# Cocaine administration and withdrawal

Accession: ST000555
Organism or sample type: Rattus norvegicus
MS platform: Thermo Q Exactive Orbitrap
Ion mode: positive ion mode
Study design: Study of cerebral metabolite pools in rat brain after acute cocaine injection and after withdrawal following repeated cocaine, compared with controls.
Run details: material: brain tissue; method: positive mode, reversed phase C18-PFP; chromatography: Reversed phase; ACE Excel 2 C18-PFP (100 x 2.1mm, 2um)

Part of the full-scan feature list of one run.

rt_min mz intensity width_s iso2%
4.59 502.5 4.0e4 2 -
4.59 389.2 3.6e4 2 -
4.59 501.2 3.2e4 3 -
4.60 639.2 6.9e4 2 -
4.60 191.1 6.2e4 3 -
4.60 268.8 5.3e4 5 -
4.60 497.8 5.1e4 3 -
4.60 241.1 4.8e4 3 -
4.60 213.1 4.2e4 11 -
4.60 511.7 3.5e4 3 -
4.60 344.4 3.3e4 2 -
4.60 339.3 3.3e4 3 -
4.61 208.1 1.3e5 3 -
4.61 515.0 1.0e5 2 -
4.61 317.2 5.8e4 2 -
4.61 634.8 5.8e4 3 -
4.61 626.1 5.1e4 2 -
4.61 638.6 4.6e4 3 -
4.61 316.2 4.4e4 3 -
4.61 630.6 4.3e4 2 -
4.62 523.6 1.1e5 2 -
4.62 177.0 1.1e5 3 -
4.62 524.7 9.4e4 2 -
4.62 650.1 8.2e4 2 -
4.62 520.3 5.0e4 2 -
4.62 506.4 4.6e4 2 -
4.62 641.6 4.5e4 1 -
4.62 516.9 4.5e4 2 -
4.62 222.2 4.2e4 21 -
4.62 532.5 1.2e5 3 -
4.62 533.4 9.0e4 2 -
4.62 661.1 8.4e4 2 -
4.62 657.0 5.4e4 2 -
4.62 518.8 4.6e4 3 -
4.62 652.5 4.1e4 2 -
4.62 526.1 3.9e4 3 -
4.62 522.0 3.5e4 3 -
4.63 537.9 8.1e4 3 -
4.63 529.2 4.4e4 2 -
4.63 530.9 4.2e4 3 -
4.63 663.4 4.2e4 2 -
4.63 535.2 3.8e4 2 -
4.63 673.4 3.8e4 3 -
4.64 541.5 1.3e5 2 -
4.64 543.4 5.5e4 2 -
4.64 538.6 4.1e4 4 -
4.64 527.5 3.9e4 2 -
4.64 659.0 3.4e4 2 -
4.64 550.1 1.5e5 2 -
4.64 683.2 6.0e4 3 -
4.64 536.4 4.4e4 3 -
4.64 684.4 4.4e4 2 -
4.64 674.5 3.5e4 2 -
4.64 678.9 3.4e4 2 -
4.65 555.6 7.2e4 2 -
4.65 546.7 5.6e4 2 -
4.65 685.4 4.4e4 2 -
4.65 545.3 3.9e4 1 -
4.66 559.9 1.1e5 3 -
4.66 568.8 1.1e5 3 -
4.66 550.9 1.0e5 2 -
4.66 694.2 9.7e4 2 -
4.66 564.4 8.4e4 3 -
4.66 705.2 7.2e4 2 -
4.66 696.5 6.2e4 2 -
4.66 556.7 5.5e4 3 -
4.66 562.0 5.0e4 3 -
4.66 700.6 4.5e4 1 -
4.66 557.7 4.2e4 3 -
4.66 569.9 6.6e4 3 -
4.66 328.4 3.7e4 3 -
4.66 563.4 3.2e4 5 -
4.67 577.6 1.4e5 3 -
4.67 716.2 7.7e4 2 -
4.67 573.2 7.5e4 3 -
4.67 586.4 7.4e4 4 -
4.67 562.7 6.2e4 3 -
4.67 566.3 5.6e4 2 -
4.67 711.9 4.4e4 2 -
4.68 727.3 9.9e4 2 -
4.68 582.0 9.7e4 2 -
4.68 580.5 6.8e4 3 -
4.68 739.1 4.9e4 2 -
4.68 575.1 4.2e4 3 -
4.68 435.3 3.7e4 2 -
4.69 590.8 1.4e5 2 -
4.69 596.2 1.1e5 3 -
4.69 505.6 7.4e4 2 -
4.69 738.2 6.1e4 2 -
4.69 593.2 5.9e4 2 -
4.69 580.1 5.6e4 2 -
4.69 490.9 5.0e4 2 -
4.69 571.8 4.4e4 2 -
4.69 492.7 3.6e4 3 -
4.69 176.1 3.6e4 33 -
4.69 733.8 3.5e4 1 -
4.69 718.3 3.5e4 3 -
4.69 500.7 3.4e4 3 -
4.69 605.1 1.2e5 2 -
4.69 599.4 8.2e4 1 -
4.69 749.2 6.5e4 2 -
4.69 506.4 6.1e4 1 -
4.69 507.0 6.1e4 3 -
4.69 584.0 5.9e4 3 -
4.69 498.2 5.4e4 3 -
4.69 496.2 3.9e4 3 -
4.69 509.8 3.4e4 3 -
4.69 503.5 3.4e4 4 -
4.70 612.8 1.3e5 2 -
4.70 611.5 1.2e5 2 -
4.70 512.9 9.0e4 2 -
4.70 598.1 8.9e4 2 -
4.70 760.3 7.5e4 1 -
4.70 269.8 5.9e4 4 -
4.70 261.1 5.4e4 2 -
4.70 589.6 4.9e4 3 -
4.70 298.0 4.6e4 3 -
4.70 493.2 4.6e4 3 -
4.70 499.8 4.5e4 2 -
4.70 270.9 4.4e4 2 -
4.70 241.2 4.0e4 5 -
4.70 501.3 3.6e4 2 -
4.70 519.3 3.2e4 5 -
4.71 520.2 1.2e5 2 -
4.71 613.8 1.2e5 2 -
4.71 513.7 9.7e4 2 -
4.71 520.9 9.0e4 3 -
4.71 609.7 7.5e4 3 -
4.71 771.2 6.8e4 2 24
4.71 316.2 5.4e4 2 -
4.71 517.3 4.5e4 4 -
4.71 518.9 3.6e4 3 -
4.71 617.1 1.1e5 1 -
4.71 528.4 1.0e5 2 -
4.71 615.7 8.8e4 2 -
4.71 622.7 8.1e4 2 -
4.71 242.3 8.1e4 2 -
4.71 527.5 8.0e4 2 -
4.71 626.0 7.9e4 3 -
4.71 619.1 7.1e4 2 -
4.71 510.3 5.9e4 2 -
4.71 188.1 5.9e4 3 -
4.71 525.1 4.7e4 2 -
4.71 782.2 4.7e4 3 -
4.71 243.2 4.5e4 2 -
4.71 508.1 4.4e4 3 -
4.71 523.6 3.5e4 3 -
4.72 631.4 8.1e4 2 -
4.72 240.2 7.1e4 3 -
4.72 621.3 6.8e4 3 -
4.72 260.1 6.5e4 2 -
4.72 793.3 5.0e4 2 -
4.72 525.9 3.8e4 3 -
4.72 638.2 1.4e5 2 -
4.72 244.2 8.8e4 2 -
4.72 95.9 8.6e4 5 -
4.72 643.6 8.4e4 2 -
4.72 640.2 8.1e4 1 -
4.72 634.8 7.5e4 2 -
4.72 524.7 5.7e4 3 -
4.72 646.6 5.6e4 3 -
4.72 636.7 5.5e4 2 -
4.72 539.2 5.4e4 2 -
4.72 627.9 5.2e4 2 -
4.72 635.6 5.0e4 2 -
4.72 245.2 4.5e4 3 -
4.72 804.1 3.5e4 2 -
4.73 542.3 9.6e4 2 -
4.73 550.7 8.2e4 3 -
4.73 649.0 5.4e4 2 -
4.73 543.8 5.3e4 2 -
4.73 268.2 4.9e4 3 -
4.73 544.7 4.2e4 2 -
4.74 556.9 1.5e5 3 -
4.74 549.6 1.2e5 2 -
4.74 655.8 1.2e5 2 -
4.74 664.7 1.1e5 2 -
4.74 647.3 8.6e4 3 -
4.74 379.1 8.1e4 2 -
4.74 551.2 6.9e4 3 -
4.74 558.7 6.6e4 2 -
4.74 650.9 5.7e4 2 -
4.74 395.3 5.5e4 3 -
4.74 654.2 4.7e4 2 -
4.74 272.1 4.6e4 2 -
4.74 547.7 4.0e4 3 -
4.74 539.8 4.0e4 2 -
4.74 642.1 4.0e4 2 -
4.74 566.5 3.5e4 3 -
4.74 537.7 3.1e4 6 -
4.75 565.2 1.1e5 2 -
4.75 564.3 8.6e4 2 -
4.75 554.3 6.6e4 2 -
4.75 673.5 6.6e4 3 -
4.75 669.9 5.5e4 2 -
4.75 683.4 5.1e4 2 -
4.75 666.9 4.8e4 1 -
4.75 401.4 3.7e4 2 -
4.75 572.5 7.1e4 2 -
4.75 568.8 6.3e4 2 -
4.75 561.7 5.5e4 3 -
4.75 682.3 5.0e4 3 -
4.75 675.4 4.4e4 2 -
4.75 565.8 4.0e4 3 -
4.76 571.6 9.2e4 2 -
4.76 579.0 5.0e4 3 -
4.76 426.1 4.6e4 3 -
4.76 576.3 4.1e4 2 -
4.76 282.3 4.0e4 8 -
4.76 700.0 3.6e4 2 -
4.76 567.7 3.3e4 3 -
4.77 228.2 1.4e5 2 -
4.77 579.7 8.3e4 2 -
4.77 593.7 7.8e4 2 -
4.77 586.3 6.3e4 3 -
4.77 155.1 5.5e4 26 -
4.77 701.0 3.4e4 2 -
4.77 587.2 4.7e4 3 -
4.77 268.7 4.1e4 5 -
4.78 187.0 9.8e4 39 -
4.78 204.9 8.9e4 24 -
4.78 338.0 5.6e4 2 -
4.79 601.1 4.0e4 3 -
4.79 447.4 3.4e4 3 -
4.79 244.2 1.3e5 2 -
4.80 409.2 6.8e4 3 -
4.81 207.0 7.8e4 4 -
4.84 175.1 5.5e4 71 -
4.84 219.0 5.5e4 2 -
4.84 95.4 4.5e4 11 -
4.85 934.8 6.9e4 4 -
4.85 348.2 4.2e4 6 -
4.86 201.0 7.7e4 4 -
4.86 284.1 4.5e4 3 -
4.86 214.2 3.8e4 4 -
4.87 206.1 7.3e4 7 -
4.87 218.1 6.6e4 5 -
4.87 89.3 4.1e4 24 -
4.87 172.4 7.1e4 3 -
4.88 186.2 1.5e5 12 -
4.89 230.1 4.8e4 3 -
4.89 183.1 7.4e4 4 -
4.90 345.9 7.6e4 2 -
4.90 327.0 6.1e4 2 -
4.90 329.2 5.7e4 4 -
4.90 343.3 5.1e4 3 -
4.91 374.8 8.3e4 2 -
4.91 279.0 7.1e4 3 -
4.91 405.3 5.7e4 3 -
4.91 292.4 5.3e4 3 -
4.91 310.3 5.0e4 4 -
4.91 345.2 4.5e4 3 -
4.91 454.0 4.3e4 4 -
4.91 506.1 4.2e4 5 -
4.91 390.3 3.8e4 6 -
4.91 365.1 3.5e4 4 -
4.91 545.2 3.3e4 2 -
4.91 386.0 3.2e4 3 -
4.92 253.1 8.5e4 3 -
4.92 262.9 8.3e4 3 -
4.92 293.3 7.2e4 3 -
4.92 273.0 6.0e4 3 -
4.92 304.1 5.2e4 4 -
4.92 377.0 5.2e4 2 -
4.92 376.1 4.9e4 3 -
4.92 302.2 4.2e4 2 -
4.92 275.1 4.1e4 7 -
4.92 113.2 3.8e4 11 -
4.92 416.3 3.7e4 2 -
4.92 374.1 3.3e4 4 -
4.92 270.0 1.0e5 2 -
4.93 415.3 3.3e4 3 -
4.94 244.1 6.4e4 2 -
4.94 505.7 6.1e4 5 -
4.95 268.1 6.1e4 2 -
4.95 505.4 3.7e4 6 -
4.96 208.3 3.3e4 3 -
4.96 465.2 3.2e4 3 -
4.98 498.1 1.4e5 2 -
4.98 467.4 1.2e5 2 -
4.98 196.9 1.1e5 36 -
4.98 451.2 1.0e5 2 18
4.98 248.0 8.6e4 3 -
4.98 231.2 7.2e4 5 -
4.98 473.5 6.7e4 2 -
4.98 394.2 3.4e4 3 -
4.98 247.3 3.3e4 4 -
4.98 343.3 8.4e4 2 -
4.98 338.1 6.1e4 2 -
4.98 350.2 3.8e4 11 -
4.98 316.2 3.6e4 10 -
4.98 503.4 3.2e4 3 -
4.99 250.0 5.9e4 2 -
5.01 215.2 9.9e4 2 -
5.01 269.0 5.8e4 4 -
5.01 232.1 1.2e5 2 -
5.01 264.0 8.4e4 2 -
5.01 221.2 5.4e4 9 -
5.01 214.4 4.8e4 2 -
5.01 262.2 4.3e4 4 -
5.01 303.2 3.4e4 5 -
5.02 254.1 9.4e4 2 -
5.02 258.1 8.2e4 2 -
5.02 237.1 5.4e4 8 -
5.02 286.1 4.9e4 9 -
5.02 241.2 4.1e4 5 -
5.02 287.1 3.7e4 6 -
5.02 371.2 3.2e4 11 -
5.03 300.2 1.3e5 2 -
5.03 299.4 9.1e4 3 -
5.03 294.1 8.8e4 2 -
5.03 195.2 7.0e4 4 -
5.03 332.1 6.6e4 3 -
5.03 315.2 3.8e4 13 -
5.03 337.2 3.7e4 3 -
5.03 195.0 9.2e4 8 -
5.03 282.4 4.5e4 7 -
5.04 248.1 9.0e4 2 -
5.04 271.1 8.0e4 3 -
5.04 447.1 7.8e4 3 -
5.05 239.2 1.1e5 2 -
5.05 335.2 1.1e5 2 -
5.05 216.2 6.9e4 9 -
5.05 302.2 4.8e4 3 -
5.05 446.2 4.2e4 3 -
5.05 598.6 4.0e4 4 -
5.05 558.4 3.2e4 5 -
5.06 233.3 6.9e4 6 -
5.06 563.4 4.8e4 2 -
5.06 357.2 3.7e4 6 -
5.06 397.2 3.3e4 3 -
5.06 391.2 3.2e4 5 -
5.06 299.1 8.7e4 5 -
5.06 339.3 7.8e4 2 -
5.06 389.2 5.9e4 3 -
5.06 105.1 5.5e4 12 -
5.06 525.4 3.5e4 5 -
5.06 373.2 3.2e4 6 -
5.07 284.1 1.4e5 2 -
5.07 310.3 4.5e4 3 -
5.07 95.4 4.1e4 6 -
5.07 483.5 3.5e4 4 -
5.08 521.1 3.8e4 3 -
5.08 267.2 1.3e5 3 -
5.08 454.1 8.4e4 2 -
5.08 519.7 7.7e4 3 -
5.08 554.2 4.7e4 2 -
5.08 368.5 3.5e4 2 -
5.08 369.3 3.2e4 7 -
5.09 261.4 1.5e5 2 -
5.09 400.4 9.7e4 2 -
5.09 545.3 6.4e4 3 -
5.09 523.3 4.1e4 2 -
5.10 570.2 1.1e5 2 19
5.10 325.2 9.6e4 3 -
5.10 426.4 9.1e4 2 -
5.10 341.3 6.6e4 2 -
5.10 347.1 3.5e4 3 -
5.11 259.2 3.6e4 15 -
5.11 328.3 3.3e4 5 -
5.11 277.2 1.3e5 2 -
5.11 251.2 1.2e5 2 -
5.11 243.2 5.9e4 3 -
5.11 282.4 5.5e4 8 -
5.11 542.4 5.0e4 3 -
5.11 417.3 3.3e4 11 -
5.12 244.1 1.2e5 4 -
5.12 621.4 3.2e4 4 -
5.13 351.2 3.8e4 2 -
5.13 236.2 7.8e4 2 -
5.13 225.1 7.1e4 2 -
5.13 344.1 5.7e4 5 -
5.13 265.2 5.1e4 3 -
5.13 327.3 4.5e4 4 -
5.13 269.2 4.3e4 6 -
5.13 353.6 4.3e4 3 -
5.13 317.1 3.3e4 14 -
5.14 455.9 5.1e4 2 -
5.14 322.4 4.8e4 2 -
5.14 428.4 4.4e4 4 -
5.14 384.1 4.1e4 5 -
5.14 276.1 4.1e4 8 -
5.14 594.2 4.0e4 7 -
5.14 345.3 3.8e4 7 -
5.15 647.1 1.3e5 2 -
5.15 383.1 7.8e4 2 -
5.15 377.4 6.3e4 2 -
5.15 669.3 5.5e4 3 -
5.15 598.2 3.6e4 5 -
5.15 331.4 4.5e4 4 -
5.15 881.5 3.3e4 3 -
5.16 296.2 7.8e4 2 -
5.16 466.3 7.6e4 2 -
5.16 320.1 6.3e4 2 -
5.16 297.2 6.3e4 2 -
5.16 574.3 5.4e4 2 -
5.16 213.2 4.5e4 7 -
5.16 298.2 4.4e4 5 -
5.16 468.3 4.1e4 2 -
5.16 639.2 4.0e4 2 -
